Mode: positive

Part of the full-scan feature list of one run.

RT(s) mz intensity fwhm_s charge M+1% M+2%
277 635.267 8.6e1 4 - - -
277 532.047 3.4e1 3 - - -
277 617.123 3.4e1 4 - - -
278 637.285 8.1e1 3 1 54 -
278 603.134 4.9e1 2 - - -
278 651.276 3.6e1 3 - - -
278 172.131 3.3e1 6 - - -
280 538.229 3.9e1 4 - - -
280 186.959 7.3e1 15 - - -
281 219.103 4.4e1 4 - - -
283 512.205 4.9e1 4 - - -
285 110.017 3.2e1 5 - - -
287 472.071 5.8e1 3 - - -
287 155.070 5.5e1 6 - - -
287 450.196 5.4e1 4 - - -
288 457.108 6.6e1 3 - - -
288 188.111 6.2e1 4 - - -
289 186.957 7.3e1 10 - - -
290 130.009 6.9e1 65 - - -
290 110.019 4.3e1 19 - - -
291 111.985 3.3e1 12 - - -
293 351.015 7.1e1 4 - - -
293 803.135 6.2e1 4 - - -
293 335.067 4.6e1 4 - - -
293 317.054 3.6e1 5 - - -
293 395.010 1.1e2 4 1 38 -
293 209.072 9.3e1 4 - - -
293 517.137 9.2e1 3 - - -
293 393.052 6.2e1 3 - - -
293 1143.221 5.8e1 2 - - -
293 601.064 4.8e1 4 - - -
293 733.085 4.3e1 4 - - -
293 528.180 3.9e1 4 - - -
293 499.079 3.3e1 3 - - -
294 350.007 1.2e2 5 - - -
294 426.161 7.8e1 4 1 32 -
294 513.083 7.0e1 3 - - -
294 412.008 6.8e1 4 - - -
294 207.480 6.7e1 3 - - -
294 355.066 5.9e1 4 - - -
294 1414.250 5.9e1 3 - - -
294 619.074 5.8e1 4 - - -
294 503.120 4.9e1 3 - - -
294 987.204 4.8e1 3 1 59 -
294 531.109 4.4e1 4 - - -
294 545.134 4.1e1 3 - - -
294 391.059 3.3e1 3 - - -
294 679.154 9.4e1 4 1 54 -
294 1073.160 5.1e1 4 - - -
294 1060.159 4.5e1 5 - - -
294 739.097 4.5e1 3 - - -
294 326.065 4.3e1 5 - - -
294 440.010 3.7e1 5 - - -
294 720.123 3.6e1 3 - - -
294 665.136 3.3e1 3 - - -
294 331.119 3.2e1 5 - - -
294 369.095 3.1e1 4 - - -
294 1043.197 3.1e1 3 - - -
295 413.015 7.0e1 5 1 23 -
295 327.071 5.7e1 4 - - -
295 383.111 5.1e1 4 - - -
295 251.184 4.8e1 3 - - -
296 469.180 7.2e1 5 - - -
297 801.226 1.1e2 4 1 40 -
297 393.999 7.0e1 5 - - -
298 365.045 1.3e2 9 - - -
298 736.097 1.1e2 5 - - -
298 799.344 4.8e1 5 - - -
298 738.093 3.8e1 4 - - -
298 733.076 3.2e1 3 - - -
298 736.089 1.1e2 5 - - -
298 698.194 1.1e2 3 - - -
298 339.071 9.5e1 10 - - -
298 342.081 4.6e1 4 - - -
298 679.145 4.2e1 5 - - -
299 732.103 4.1e1 3 - - -
299 529.029 3.6e1 3 - - -
299 649.140 5.2e1 3 - - -
303 341.135 5.7e1 3 - - -
304 182.190 8.3e1 4 - - -
306 559.206 4.2e1 5 - - -
306 207.140 3.6e1 3 - - -
308 111.983 4.6e1 14 - - -
309 186.958 7.9e1 34 - - -
309 154.991 4.0e1 8 - - -
312 518.026 1.3e2 4 - - -
313 188.112 9.4e1 5 - - -
313 124.113 9.3e1 5 1 17 -
313 408.111 8.3e1 4 - - -
313 204.090 7.5e1 4 - - -
313 111.983 3.2e1 9 - - -
314 238.095 7.2e1 5 - - -
314 400.145 7.0e1 5 - - -
314 492.223 6.1e1 3 - - -
316 102.014 4.7e1 28 - - -
316 154.986 4.4e1 6 - - -
317 801.226 3.2e1 8 - - -
323 702.235 4.9e1 5 - - -
324 141.960 8.1e1 31 - - -
324 502.172 5.1e1 5 - - -
324 541.192 5.1e1 6 - - -
324 369.116 4.8e1 4 - - -
325 592.175 6.0e1 6 - - -
325 207.065 5.1e1 5 - - -
325 700.219 3.2e1 4 - - -
326 466.096 4.8e1 7 - - -
326 154.994 3.5e1 4 - - -
327 102.012 4.1e1 8 - - -
330 102.016 4.6e1 14 - - -
330 610.205 3.5e1 8 - - -
331 111.986 3.6e1 17 - - -
333 130.009 7.4e1 53 - - -
333 154.989 4.5e1 12 - - -
334 128.952 8.5e1 48 - - -
334 130.968 9.9e1 71 - - -
334 110.019 3.9e1 47 - - -
339 154.992 3.5e1 4 - - -
341 575.180 5.7e1 5 - - -
342 111.984 3.7e1 12 - - -
343 665.279 4.1e1 7 1 38 -
343 351.108 4.7e1 7 - - -
343 647.121 3.6e1 5 - - -
343 615.152 3.5e1 5 - - -
344 592.182 6.2e1 6 - - -
344 646.099 3.3e1 5 - - -
345 158.003 1.1e2 118 - - -
345 207.066 7.0e1 8 - - -
345 457.207 5.0e1 8 - - -
347 309.226 5.4e1 6 - - -
350 141.960 7.1e1 24 - - -
350 154.991 4.2e1 7 - - -
352 154.988 4.5e1 6 - - -
353 434.077 9.4e1 8 - - -
354 516.068 5.2e1 5 - - -
354 478.128 5.2e1 6 - - -
354 531.040 5.0e1 8 - - -
354 955.242 4.7e1 7 - - -
354 170.101 4.2e1 4 - - -
354 454.087 4.1e1 4 - - -
354 380.157 4.1e1 5 - - -
354 899.250 3.1e1 6 - - -
355 502.081 6.5e1 4 - - -
355 536.044 5.7e1 8 - - -
356 453.079 6.2e1 8 - - -
356 467.076 3.4e1 10 - - -
356 423.131 3.3e1 3 - - -
356 535.038 3.3e1 7 - - -
357 420.147 4.3e1 4 - - -
358 647.279 4.4e1 3 - - -
359 573.269 4.9e1 8 - - -
359 636.278 6.4e1 6 - - -
360 617.255 3.4e1 3 - - -
361 591.287 3.1e1 4 - - -
362 369.119 7.3e1 10 - - -
362 111.985 3.2e1 10 - - -
365 130.969 9.2e1 5 - - -
369 154.991 4.6e1 32 - - -
370 575.181 4.5e1 12 - - -
371 111.984 3.9e1 12 - - -
372 141.960 7.3e1 23 - - -
380 677.288 4.6e1 8 1 62 -
381 191.142 4.5e1 8 1 18 -
381 182.979 4.1e1 3 - - -
381 596.120 4.9e1 10 - - -
382 597.124 3.8e1 8 1 34 -
383 525.192 6.9e1 9 - - -
383 102.014 5.2e1 15 - - -
385 525.199 5.4e1 5 - - -
385 171.997 3.1e1 13 - - -
388 369.122 4.6e1 3 - - -
390 369.118 3.8e1 9 - - -
391 111.984 4.3e1 24 - - -
392 141.961 8.2e1 62 - - -
393 182.976 3.5e1 8 - - -
395 169.979 3.5e1 29 - - -
400 679.270 3.7e1 4 - - -
401 585.273 5.9e1 12 - - -
403 154.991 4.6e1 10 - - -
403 186.958 9.1e1 79 - - -
403 143.041 3.2e1 30 - - -
406 663.265 3.1e1 8 - - -
409 102.017 5.8e1 4 - - -
410 154.989 5.0e1 14 - - -
410 182.981 3.7e1 7 - - -
412 159.965 3.1e1 13 - - -
415 130.967 1.1e2 240 - - -
416 111.984 4.6e1 16 - - -
418 186.960 8.6e1 4 - - -
418 158.003 1.1e2 102 - - -
420 186.956 9.1e1 3 - - -
423 130.009 8.4e1 104 - - -
424 111.984 4.2e1 7 - - -
425 186.958 1.1e2 70 - - -
425 182.974 3.2e1 4 - - -
426 143.041 3.2e1 16 - - -
430 115.965 3.4e1 9 - - -
430 159.968 3.1e1 10 - - -
435 169.979 3.2e1 30 - - -
437 102.014 5.2e1 42 - - -
437 149.953 3.4e1 6 - - -
